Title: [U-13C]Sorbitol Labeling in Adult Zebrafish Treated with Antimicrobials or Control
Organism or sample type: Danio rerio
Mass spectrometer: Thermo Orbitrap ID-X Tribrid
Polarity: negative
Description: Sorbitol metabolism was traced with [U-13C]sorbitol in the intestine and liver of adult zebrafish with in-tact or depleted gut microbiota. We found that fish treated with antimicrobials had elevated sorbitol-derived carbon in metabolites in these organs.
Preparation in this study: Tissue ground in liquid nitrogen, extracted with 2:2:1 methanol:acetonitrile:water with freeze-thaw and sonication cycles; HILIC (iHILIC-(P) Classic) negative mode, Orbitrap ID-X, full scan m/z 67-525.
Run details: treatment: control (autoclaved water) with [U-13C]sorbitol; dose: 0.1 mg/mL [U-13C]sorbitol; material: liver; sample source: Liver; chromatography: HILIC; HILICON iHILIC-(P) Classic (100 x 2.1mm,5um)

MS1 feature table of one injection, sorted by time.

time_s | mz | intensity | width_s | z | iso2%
348 | 87.004 | 2.6e3 | 10 | - | -
348 | 121.031 | 3.5e4 | 8 | - | -
348 | 88.004 | 5.0e3 | 47 | - | -
348 | 196.072 | 4.6e3 | 5 | - | -
348 | 99.009 | 3.1e3 | 16 | - | -
349 | 120.038 | 2.2e4 | 8 | - | -
349 | 101.061 | 1.0e4 | 41 | - | -
349 | 147.030 | 9.7e3 | 4 | - | -
349 | 180.030 | 7.1e3 | 102 | 1 | -
349 | 75.009 | 3.4e3 | 4 | - | -
349 | 136.991 | 3.0e3 | 29 | - | -
350 | 157.123 | 2.4e4 | 71 | - | -
350 | 187.072 | 3.8e3 | 6 | - | -
350 | 96.970 | 1.9e4 | 28 | - | -
351 | 146.025 | 7.9e3 | 119 | - | -
351 | 166.054 | 4.9e3 | 8 | - | -
351 | 78.959 | 4.6e3 | 33 | - | -
351 | 92.928 | 2.8e3 | 7 | - | -
352 | 255.233 | 3.1e4 | 122 | - | -
352 | 119.947 | 1.3e4 | 41 | - | -
352 | 116.928 | 9.1e3 | 30 | - | -
352 | 172.958 | 4.9e3 | 30 | - | -
352 | 227.201 | 3.0e3 | 37 | - | -
352 | 150.889 | 2.9e3 | 7 | - | -
353 | 270.101 | 1.5e4 | 41 | - | -
353 | 118.993 | 1.1e4 | 54 | - | -
353 | 293.176 | 1.0e4 | 125 | - | -
353 | 156.001 | 7.0e3 | 42 | - | -
353 | 135.030 | 3.5e3 | 25 | - | -
353 | 136.891 | 6.0e3 | 11 | 1 | -
353 | 116.035 | 3.0e3 | 7 | - | -
353 | 156.005 | 2.7e3 | 25 | - | -
354 | 174.957 | 2.1e4 | 25 | - | -
354 | 114.936 | 1.5e4 | 7 | - | -
354 | 194.905 | 3.4e3 | 11 | - | -
354 | 166.054 | 3.4e3 | 5 | - | -
354 | 94.925 | 2.9e3 | 23 | - | -
355 | 134.895 | 2.2e4 | 10 | - | -
355 | 147.030 | 1.0e4 | 6 | - | -
355 | 270.946 | 3.2e3 | 5 | - | -
355 | 155.005 | 2.8e3 | 22 | - | -
356 | 92.928 | 4.5e3 | 12 | - | -
356 | 88.004 | 2.7e3 | 4 | - | -
356 | 80.917 | 3.8e4 | 6 | - | -
356 | 178.815 | 3.5e3 | 36 | - | -
356 | 173.424 | 3.0e3 | 13 | - | -
357 | 78.919 | 3.4e4 | 11 | - | -
357 | 121.944 | 3.3e3 | 34 | - | -
357 | 151.043 | 4.9e3 | 21 | - | -
357 | 89.026 | 3.7e3 | 15 | - | -
358 | 94.981 | 4.8e4 | 8 | - | -
358 | 162.982 | 3.3e4 | 39 | - | -
358 | 114.936 | 1.6e4 | 5 | - | -
358 | 141.020 | 1.2e4 | 57 | - | -
358 | 146.969 | 3.5e3 | 13 | - | -
358 | 176.817 | 2.7e3 | 18 | - | -
359 | 112.989 | 3.1e3 | 7 | - | -
360 | 135.045 | 2.8e3 | 34 | - | -
360 | 120.038 | 2.6e4 | 14 | - | -
360 | 165.894 | 2.7e3 | 12 | - | -
360 | 99.020 | 2.7e3 | 15 | - | -
361 | 80.917 | 2.7e4 | 5 | - | -
361 | 118.993 | 1.0e4 | 11 | - | -
362 | 68.996 | 3.7e4 | 74 | - | -
362 | 167.851 | 4.3e3 | 8 | - | -
363 | 146.082 | 7.6e3 | 12 | - | -
363 | 169.849 | 4.9e3 | 13 | - | -
363 | 114.936 | 1.9e4 | 7 | - | -
365 | 223.020 | 3.3e3 | 27 | - | -
365 | 116.972 | 3.2e3 | 41 | - | -
365 | 158.061 | 2.6e3 | 13 | - | -
366 | 121.031 | 1.4e4 | 10 | - | -
367 | 156.005 | 2.8e3 | 2 | - | -
368 | 196.059 | 3.6e3 | 8 | - | -
369 | 157.036 | 1.0e4 | 8 | - | -
369 | 171.066 | 5.1e3 | 16 | - | -
369 | 154.087 | 3.4e3 | 3 | - | -
370 | 116.929 | 2.8e3 | 5 | - | -
371 | 73.030 | 3.4e4 | 5 | - | -
371 | 166.054 | 2.7e3 | 18 | - | -
371 | 114.936 | 1.7e4 | 9 | - | -
371 | 147.030 | 5.3e3 | 12 | - | -
371 | 88.041 | 4.0e3 | 4 | - | -
371 | 124.991 | 2.9e3 | 10 | - | -
374 | 121.031 | 1.2e4 | 17 | - | -
374 | 99.020 | 2.8e3 | 6 | - | -
376 | 125.900 | 2.5e4 | 18 | - | -
376 | 88.041 | 4.3e3 | 5 | - | -
376 | 146.969 | 2.6e3 | 15 | - | -
378 | 282.084 | 1.2e4 | 9 | 1 | -
378 | 198.074 | 5.1e3 | 11 | - | -
378 | 76.970 | 3.7e3 | 15 | - | -
379 | 116.074 | 1.4e4 | 11 | - | -
379 | 116.074 | 1.3e4 | 11 | - | -
379 | 116.075 | 6.5e3 | 11 | - | -
379 | 151.043 | 4.0e3 | 13 | - | -
379 | 116.075 | 2.7e3 | 7 | - | -
379 | 116.076 | 2.6e3 | 7 | - | -
379 | 124.040 | 3.8e3 | 88 | - | -
380 | 112.988 | 7.5e3 | 11 | - | -
380 | 173.423 | 3.1e3 | 12 | - | -
382 | 125.900 | 2.6e4 | 8 | - | -
382 | 141.019 | 9.5e3 | 28 | - | -
382 | 221.071 | 5.9e3 | 4 | - | -
382 | 221.073 | 3.8e3 | 15 | - | -
383 | 82.041 | 4.8e3 | 47 | - | -
383 | 303.069 | 4.8e3 | 15 | - | -
383 | 134.028 | 3.3e3 | 4 | - | -
383 | 221.060 | 2.8e3 | 7 | - | -
385 | 223.070 | 2.9e3 | 16 | - | -
385 | 114.936 | 2.2e4 | 13 | - | -
386 | 257.043 | 3.2e3 | 11 | - | -
387 | 284.062 | 2.4e4 | 12 | - | -
387 | 306.044 | 7.6e3 | 17 | - | -
387 | 87.003 | 4.6e3 | 56 | - | -
387 | 96.970 | 3.1e3 | 5 | - | -
388 | 73.029 | 4.0e4 | 55 | - | -
388 | 125.900 | 2.6e4 | 3 | - | -
388 | 144.066 | 3.2e3 | 15 | - | -
389 | 141.020 | 8.7e3 | 41 | - | -
389 | 279.025 | 3.3e3 | 15 | - | -
389 | 173.424 | 3.0e3 | 8 | - | -
389 | 136.863 | 2.9e3 | 13 | - | -
389 | 88.004 | 2.7e3 | 4 | - | -
390 | 189.040 | 2.2e4 | 16 | 1 | -
390 | 233.154 | 3.1e3 | 33 | - | -
391 | 151.043 | 4.1e3 | 21 | - | -
391 | 106.041 | 4.2e3 | 4 | - | -
392 | 125.900 | 2.7e4 | 5 | - | -
392 | 147.030 | 6.2e3 | 24 | - | -
392 | 127.001 | 3.6e3 | 47 | - | -
393 | 202.079 | 7.5e3 | 150 | - | -
393 | 156.998 | 3.4e3 | 4 | - | -
393 | 243.009 | 7.7e3 | 125 | - | -
393 | 146.046 | 3.3e3 | 17 | - | -
393 | 146.969 | 3.2e3 | 7 | - | -
393 | 99.009 | 3.1e3 | 10 | - | -
394 | 120.038 | 2.4e4 | 5 | - | -
394 | 156.991 | 1.8e4 | 92 | - | -
394 | 75.009 | 8.6e3 | 38 | - | -
394 | 116.036 | 3.0e3 | 7 | - | -
394 | 82.041 | 2.9e3 | 5 | - | -
394 | 119.947 | 7.9e3 | 26 | - | -
396 | 125.900 | 2.3e4 | 2 | 1 | -
396 | 174.992 | 3.2e3 | 15 | - | -
396 | 142.020 | 1.9e4 | 80 | - | -
396 | 141.020 | 9.7e3 | 14 | - | -
396 | 99.006 | 4.2e3 | 15 | - | -
396 | 124.041 | 3.1e3 | 5 | - | -
396 | 281.248 | 2.7e3 | 22 | - | -
396 | 141.013 | 2.7e3 | 7 | - | -
397 | 146.969 | 3.3e3 | 9 | - | -
398 | 115.040 | 6.1e3 | 85 | - | -
399 | 120.038 | 2.8e4 | 4 | - | -
399 | 78.959 | 3.4e3 | 21 | - | -
399 | 116.035 | 3.4e3 | 28 | - | -
399 | 125.900 | 3.4e4 | 18 | - | -
399 | 156.998 | 4.1e3 | 10 | - | -
399 | 166.037 | 2.8e3 | 2 | - | -
400 | 128.010 | 3.1e3 | 82 | - | -
400 | 111.020 | 2.8e3 | 5 | - | -
400 | 114.020 | 2.7e3 | 9 | - | -
401 | 179.056 | 5.7e3 | 4 | - | -
402 | 162.982 | 3.7e4 | 90 | - | -
402 | 147.946 | 8.3e3 | 52 | - | -
402 | 149.944 | 3.6e3 | 64 | - | -
402 | 159.066 | 2.8e3 | 54 | - | -
403 | 120.038 | 2.3e4 | 5 | - | -
403 | 250.011 | 5.4e3 | 10 | - | -
403 | 143.071 | 4.0e3 | 6 | - | -
403 | 165.037 | 2.9e3 | 7 | - | -
403 | 143.021 | 3.1e3 | 69 | - | -
404 | 129.056 | 5.9e3 | 69 | - | -
404 | 146.082 | 3.8e3 | 8 | - | -
405 | 220.119 | 6.2e3 | 10 | 1 | -
405 | 181.071 | 3.3e3 | 11 | - | -
405 | 136.863 | 3.1e3 | 31 | - | -
405 | 247.037 | 2.8e3 | 9 | - | -
406 | 132.049 | 3.3e3 | 8 | - | -
406 | 147.030 | 5.9e3 | 11 | - | -
406 | 236.059 | 4.7e3 | 11 | - | -
406 | 143.991 | 4.5e3 | 30 | - | -
407 | 112.999 | 8.4e3 | 120 | - | -
407 | 138.023 | 7.9e3 | 7 | - | -
407 | 112.988 | 6.1e3 | 21 | - | -
407 | 116.929 | 3.1e3 | 11 | - | -
407 | 100.004 | 2.7e3 | 36 | - | -
408 | 126.031 | 2.8e3 | 35 | - | -
409 | 141.019 | 1.2e4 | 27 | 1 | -
409 | 135.045 | 3.4e3 | 28 | - | -
410 | 94.981 | 4.7e4 | 16 | - | -
410 | 111.020 | 4.7e3 | 120 | - | -
410 | 141.014 | 2.9e3 | 4 | - | -
410 | 105.019 | 2.8e3 | 13 | - | -
410 | 87.004 | 2.6e3 | 4 | - | -
411 | 284.062 | 1.2e4 | 8 | 1 | -
411 | 121.031 | 6.0e3 | 8 | - | -
411 | 303.070 | 5.6e3 | 11 | 1 | -
412 | 306.044 | 7.2e3 | 13 | - | -
412 | 134.866 | 6.1e3 | 22 | - | -
412 | 156.998 | 3.5e3 | 4 | - | -
412 | 173.424 | 2.8e3 | 8 | - | -
412 | 102.056 | 3.7e3 | 5 | - | -
414 | 119.037 | 1.6e4 | 15 | - | -
414 | 141.020 | 1.1e4 | 24 | - | -
414 | 221.074 | 4.1e3 | 4 | - | -
414 | 279.025 | 2.8e3 | 11 | - | -
414 | 217.003 | 4.5e4 | 71 | - | -
415 | 127.015 | 5.5e3 | 59 | - | -
416 | 114.936 | 2.2e4 | 29 | - | -
416 | 135.030 | 2.7e3 | 22 | - | -
417 | 146.968 | 4.1e3 | 9 | - | -
417 | 103.040 | 3.5e4 | 17 | - | -
417 | 82.041 | 4.0e3 | 2 | - | -
417 | 151.043 | 3.2e3 | 25 | - | -
418 | 80.917 | 3.0e3 | 7 | - | -
419 | 127.051 | 1.1e4 | 8 | - | -
419 | 156.998 | 3.8e3 | 15 | - | -
420 | 136.863 | 3.1e3 | 8 | - | -
420 | 173.424 | 3.0e3 | 20 | - | -
420 | 201.025 | 7.0e3 | 57 | - | -
422 | 121.944 | 6.7e3 | 9 | - | -
422 | 98.967 | 3.2e3 | 5 | - | -
423 | 209.949 | 7.5e3 | 5 | 1 | -
423 | 119.947 | 2.9e4 | 10 | - | -
423 | 141.020 | 1.0e4 | 19 | - | -
423 | 87.045 | 5.6e3 | 22 | - | -
423 | 103.003 | 4.2e3 | 16 | - | -
423 | 132.038 | 3.3e3 | 19 | - | -
423 | 167.836 | 3.3e3 | 7 | - | -
424 | 177.905 | 2.6e3 | 11 | - | -
425 | 136.892 | 2.2e4 | 11 | - | -
425 | 115.041 | 2.7e3 | 15 | - | -
426 | 82.041 | 2.9e3 | 3 | - | -
426 | 179.051 | 2.7e3 | 4 | - | -
426 | 120.039 | 8.4e3 | 4 | - | -
426 | 215.025 | 3.3e3 | 21 | - | -
426 | 144.038 | 2.7e3 | 9 | - | -
427 | 136.863 | 4.2e3 | 9 | - | -
427 | 199.806 | 2.7e3 | 5 | - | -
428 | 117.020 | 3.8e3 | 5 | - | -
428 | 181.070 | 3.2e3 | 8 | - | -
428 | 272.991 | 2.7e3 | 15 | - | -
428 | 180.067 | 7.8e4 | 8 | 1 | -
428 | 71.014 | 4.5e4 | 6 | - | -
428 | 218.033 | 1.6e4 | 11 | 1 | 5
428 | 215.039 | 1.2e4 | 8 | - | -
429 | 143.035 | 7.9e4 | 10 | - | -
429 | 180.059 | 2.3e4 | 11 | - | -
429 | 217.024 | 3.9e3 | 6 | - | -
429 | 246.057 | 2.8e3 | 27 | - | -
429 | 215.023 | 2.6e3 | 9 | - | -
429 | 92.928 | 7.3e4 | 45 | - | -
429 | 179.060 | 6.5e3 | 5 | - | -
429 | 217.036 | 4.8e3 | 10 | - | -
429 | 112.052 | 3.6e3 | 6 | - | -
429 | 125.024 | 3.0e3 | 11 | - | -
430 | 113.025 | 8.0e4 | 8 | 1 | -
430 | 102.056 | 4.5e4 | 9 | 1 | -
430 | 215.038 | 1.2e4 | 15 | - | -
430 | 103.041 | 5.1e3 | 7 | - | -
431 | 221.068 | 2.6e3 | 4 | - | -
431 | 179.061 | 5.9e3 | 5 | - | -
431 | 115.051 | 3.3e3 | 10 | - | -
432 | 179.061 | 6.2e3 | 9 | - | -
432 | 181.060 | 3.3e3 | 10 | - | -
432 | 248.975 | 3.3e3 | 5 | - | -
432 | 214.065 | 2.9e3 | 8 | - | -
433 | 215.027 | 1.1e4 | 15 | - | -
433 | 197.809 | 5.7e3 | 8 | - | -
433 | 195.812 | 5.4e3 | 7 | - | -
433 | 136.863 | 3.9e3 | 4 | - | -
434 | 218.035 | 6.8e3 | 11 | - | -
435 | 134.866 | 1.2e4 | 42 | - | -
435 | 179.062 | 3.9e3 | 4 | - | -
435 | 150.886 | 3.7e3 | 32 | - | -
437 | 146.966 | 2.2e4 | 5 | - | -
437 | 138.023 | 4.4e3 | 3 | - | -
437 | 116.973 | 2.7e3 | 16 | - | -
437 | 132.868 | 2.6e4 | 25 | - | -
437 | 270.103 | 4.9e3 | 10 | - | -
438 | 134.865 | 7.0e3 | 43 | - | -
438 | 243.011 | 3.2e3 | 18 | - | -
438 | 138.023 | 3.1e3 | 3 | - | -
439 | 88.040 | 5.6e4 | 8 | - | -
439 | 228.995 | 3.1e3 | 25 | - | -
440 | 168.836 | 3.0e3 | 22 | - | -
440 | 96.922 | 2.9e3 | 24 | - | -
442 | 119.037 | 1.8e4 | 21 | - | -
442 | 141.019 | 1.1e4 | 11 | - | -
442 | 215.038 | 1.0e4 | 13 | - | -
442 | 134.897 | 3.2e3 | 10 | - | -
442 | 155.005 | 3.0e3 | 11 | - | -
442 | 123.904 | 2.9e3 | 5 | - | -
442 | 101.061 | 2.6e3 | 15 | - | -
442 | 146.966 | 3.6e4 | 14 | - | -
442 | 152.883 | 4.4e3 | 31 | - | -
442 | 201.027 | 3.1e3 | 17 | - | -
443 | 102.056 | 4.4e4 | 9 | 1 | -
443 | 175.072 | 3.3e3 | 11 | - | -
443 | 88.004 | 2.7e3 | 5 | - | -
444 | 99.009 | 3.3e3 | 15 | - | -
444 | 130.958 | 2.9e3 | 5 | - | -
445 | 197.809 | 8.1e3 | 4 | - | -
445 | 243.055 | 4.5e3 | 36 | - | -
445 | 94.925 | 4.1e4 | 42 | - | -
445 | 121.031 | 2.6e3 | 10 | - | -
446 | 141.020 | 1.1e4 | 12 | - | -
446 | 112.987 | 7.3e3 | 10 | - | -
446 | 270.103 | 4.6e3 | 4 | 1 | -
446 | 134.897 | 2.7e3 | 15 | - | -
448 | 96.970 | 5.9e4 | 6 | - | -
448 | 215.027 | 7.3e3 | 7 | - | -
448 | 226.996 | 2.5e4 | 35 | 1 | -
448 | 147.030 | 8.8e3 | 15 | - | -
449 | 186.090 | 2.7e3 | 8 | - | -
449 | 125.900 | 7.1e4 | 37 | - | -
449 | 127.897 | 9.3e3 | 54 | - | -
449 | 132.900 | 3.3e3 | 22 | - | -
450 | 221.066 | 6.0e3 | 2 | - | -
451 | 310.096 | 6.4e3 | 15 | - | -
451 | 186.088 | 4.9e3 | 10 | - | -
451 | 228.995 | 4.2e3 | 5 | 1 | -
451 | 195.088 | 3.9e3 | 11 | - | -
452 | 99.009 | 2.9e3 | 16 | - | -
452 | 98.967 | 1.5e4 | 26 | - | -
452 | 130.957 | 3.8e3 | 21 | - | -
452 | 195.090 | 2.8e3 | 7 | - | -
452 | 171.831 | 2.8e3 | 10 | - | -
453 | 136.892 | 3.4e4 | 32 | - | -
453 | 173.009 | 2.9e4 | 9 | - | -
453 | 182.930 | 3.8e3 | 26 | - | -
453 | 243.011 | 3.4e3 | 7 | - | -
454 | 215.027 | 8.5e3 | 7 | - | -
454 | 228.993 | 7.3e3 | 35 | - | -
454 | 160.842 | 6.5e3 | 38 | - | -
454 | 136.863 | 5.0e3 | 4 | - | -
454 | 199.806 | 4.1e3 | 7 | - | -
454 | 146.866 | 3.0e3 | 38 | - | -
454 | 218.006 | 2.8e3 | 5 | - | -
454 | 135.030 | 2.4e4 | 4 | - | -
454 | 195.811 | 1.2e4 | 29 | - | -
454 | 187.061 | 7.3e3 | 10 | 1 | -
454 | 119.032 | 3.6e3 | 5 | - | -
454 | 179.052 | 3.5e3 | 3 | - | -
454 | 143.071 | 3.4e3 | 25 | - | -
454 | 116.004 | 3.4e3 | 22 | - | -
454 | 173.423 | 3.1e3 | 22 | - | -
454 | 113.000 | 3.0e3 | 5 | - | -
455 | 187.062 | 3.2e3 | 13 | 1 | -
455 | 217.024 | 3.0e3 | 4 | - | -
455 | 197.808 | 1.9e4 | 32 | - | -
455 | 199.805 | 7.6e3 | 30 | - | -
455 | 135.895 | 7.1e3 | 34 | - | -
455 | 173.093 | 5.6e3 | 8 | - | -
455 | 75.009 | 3.0e3 | 4 | - | -
456 | 135.030 | 2.7e4 | 5 | - | -
456 | 217.035 | 9.7e3 | 18 | - | -
456 | 173.010 | 4.5e3 | 4 | - | -
456 | 156.998 | 3.2e3 | 4 | - | -
456 | 156.992 | 3.2e3 | 11 | - | -
457 | 181.060 | 4.1e3 | 9 | - | -
457 | 117.020 | 4.0e3 | 2 | - | -
457 | 270.103 | 3.2e3 | 7 | - | -
457 | 192.958 | 3.2e3 | 16 | - | -
457 | 144.038 | 3.1e3 | 8 | - | -
457 | 149.045 | 8.9e3 | 18 | - | -
457 | 217.038 | 4.8e3 | 10 | - | -
457 | 153.868 | 4.5e3 | 15 | - | -
457 | 125.025 | 2.8e3 | 3 | - | -
458 | 162.049 | 4.0e3 | 11 | - | -
458 | 125.900 | 4.1e4 | 4 | - | -
458 | 87.009 | 1.9e4 | 16 | - | -
458 | 240.080 | 1.1e4 | 10 | 1 | -
458 | 162.839 | 7.4e3 | 25 | - | -
458 | 116.972 | 6.8e3 | 50 | - | -
458 | 219.034 | 2.8e3 | 14 | - | -
458 | 167.838 | 2.6e3 | 11 | - | -
459 | 71.014 | 7.0e4 | 8 | - | -
459 | 125.024 | 3.6e3 | 12 | - | -
459 | 217.024 | 3.5e3 | 3 | - | -
460 | 136.863 | 3.3e3 | 5 | - | -
460 | 82.041 | 3.0e3 | 9 | - | -
460 | 96.970 | 8.4e4 | 15 | - | -
460 | 179.061 | 9.9e3 | 5 | - | -
460 | 179.063 | 3.0e3 | 10 | - | -
460 | 95.014 | 2.7e3 | 13 | - | -
461 | 283.266 | 3.9e3 | 5 | 1 | -
461 | 201.027 | 3.8e3 | 5 | - | -
461 | 171.832 | 3.2e3 | 13 | - | -
461 | 144.869 | 3.0e3 | 33 | - | -
461 | 169.835 | 4.3e3 | 19 | - | -
461 | 217.024 | 3.0e3 | 4 | - | -
461 | 256.994 | 2.7e3 | 10 | - | -
461 | 218.042 | 2.6e3 | 7 | - | -
462 | 96.970 | 8.0e4 | 7 | - | -
462 | 215.027 | 8.7e3 | 10 | - | -
462 | 85.029 | 6.7e3 | 10 | - | -
462 | 179.052 | 4.6e3 | 8 | - | -
462 | 215.041 | 4.6e3 | 11 | - | -
